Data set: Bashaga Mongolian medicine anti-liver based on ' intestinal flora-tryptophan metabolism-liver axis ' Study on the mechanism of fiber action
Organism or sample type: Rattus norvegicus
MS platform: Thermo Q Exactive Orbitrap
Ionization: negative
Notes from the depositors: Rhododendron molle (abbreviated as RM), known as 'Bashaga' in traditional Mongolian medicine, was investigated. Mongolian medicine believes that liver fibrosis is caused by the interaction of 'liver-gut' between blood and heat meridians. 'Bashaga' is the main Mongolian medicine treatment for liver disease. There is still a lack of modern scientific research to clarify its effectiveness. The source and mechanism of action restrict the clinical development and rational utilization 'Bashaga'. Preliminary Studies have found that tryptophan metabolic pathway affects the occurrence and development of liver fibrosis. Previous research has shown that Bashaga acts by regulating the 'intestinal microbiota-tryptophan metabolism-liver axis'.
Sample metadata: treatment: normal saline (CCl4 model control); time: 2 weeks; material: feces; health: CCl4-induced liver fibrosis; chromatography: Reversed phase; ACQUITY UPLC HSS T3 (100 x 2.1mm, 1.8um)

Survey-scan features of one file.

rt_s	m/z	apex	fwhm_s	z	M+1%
116	228.904	2.8e4	32	-	-
116	317.008	2.3e4	8	-	-
116	256.893	2.0e4	21	-	-
116	174.841	1.9e4	11	-	-
116	223.827	1.7e4	17	-	-
118	251.846	3.7e5	30	-	-
118	276.868	2.8e5	27	-	-
118	226.824	2.6e5	34	-	-
118	207.836	2.3e5	30	-	-
118	217.083	1.8e5	13	-	-
118	224.921	1.5e5	51	-	-
118	240.902	1.4e5	32	-	-
118	225.926	1.4e5	30	-	-
118	232.858	1.3e5	27	-	-
118	231.882	1.3e5	25	-	-
118	102.948	1.2e5	57	-	-
118	204.863	1.2e5	25	-	-
118	234.856	9.2e4	27	-	-
118	262.002	8.6e4	17	-	-
118	278.865	8.6e4	27	-	-
118	209.833	8.3e4	34	-	-
118	253.843	8.0e4	34	-	-
118	226.909	6.6e4	34	-	-
118	104.927	6.3e4	49	-	-
118	162.893	5.8e4	61	-	-
118	220.834	5.6e4	32	-	-
118	233.880	5.3e4	23	-	-
118	149.912	5.3e4	47	-	-
118	233.856	5.2e4	32	-	-
118	188.912	5.0e4	44	-	-
118	314.969	4.8e4	30	-	-
118	280.868	3.6e4	25	-	-
118	230.874	3.4e4	23	-	-
118	144.872	3.3e4	23	-	-
118	278.992	3.0e4	11	-	-
118	341.836	3.0e4	25	-	-
118	229.046	2.9e4	23	-	-
118	321.930	2.9e4	19	-	-
118	207.832	2.8e4	44	-	-
118	295.831	2.8e4	25	-	-
118	162.933	2.8e4	42	-	-
118	244.885	2.5e4	21	-	-
118	200.880	2.4e4	23	-	-
118	268.813	2.4e4	25	-	-
118	236.852	2.0e4	19	-	-
118	308.874	2.0e4	19	-	-
118	324.949	1.8e4	15	-	-
118	128.009	1.8e4	19	-	-
121	172.061	2.1e5	30	-	-
121	322.114	9.9e4	15	-	-
121	258.902	5.9e4	25	-	-
121	182.045	3.2e4	15	-	-
121	260.994	2.9e4	12	-	-
121	236.930	1.9e4	19	-	-
121	163.950	1.2e4	11	-	-
123	350.109	1.3e5	23	-	-
123	317.937	1.0e5	25	-	-
123	362.876	8.0e4	89	-	-
123	337.994	6.8e4	19	-	-
123	188.858	6.5e4	49	-	-
123	371.975	3.9e4	19	-	-
123	390.871	2.7e4	27	-	-
123	178.883	2.6e4	42	-	-
125	665.215	2.8e5	13	1	22
125	202.029	2.1e5	11	-	-
125	244.939	1.2e5	11	-	-
125	728.210	1.2e5	11	1	26
125	173.925	1.1e5	66	-	-
125	163.896	1.1e5	34	-	-
125	244.046	9.7e4	19	-	-
125	711.220	9.2e4	21	-	-
125	261.929	6.3e4	11	-	-
125	783.150	6.0e4	8	-	-
125	119.906	5.2e4	51	-	-
125	160.892	4.7e4	51	-	-
125	333.131	4.6e4	13	-	-
125	320.886	4.5e4	49	-	-
125	261.942	4.4e4	11	-	-
125	344.865	4.4e4	17	-	-
125	591.087	4.2e4	13	-	-
125	166.995	3.9e4	11	-	-
125	116.034	3.9e4	25	-	-
125	289.937	3.6e4	13	-	-
125	116.923	3.5e4	25	-	-
125	315.862	3.4e4	8	-	-
125	178.017	3.4e4	8	-	-
125	165.894	3.2e4	49	-	-
125	335.146	2.6e4	21	-	-
125	228.967	2.6e4	19	-	-
125	145.923	2.5e4	27	-	-
125	593.157	2.2e4	15	-	-
125	179.910	2.2e4	30	-	-
125	718.126	1.9e4	13	-	-
127	188.002	2.0e5	11	-	-
127	227.936	2.0e5	8	-	-
127	150.041	2.0e5	9	-	-
127	236.023	2.0e5	13	-	-
127	101.023	1.8e5	11	-	-
127	519.157	1.5e5	11	-	-
127	163.060	1.5e5	11	-	-
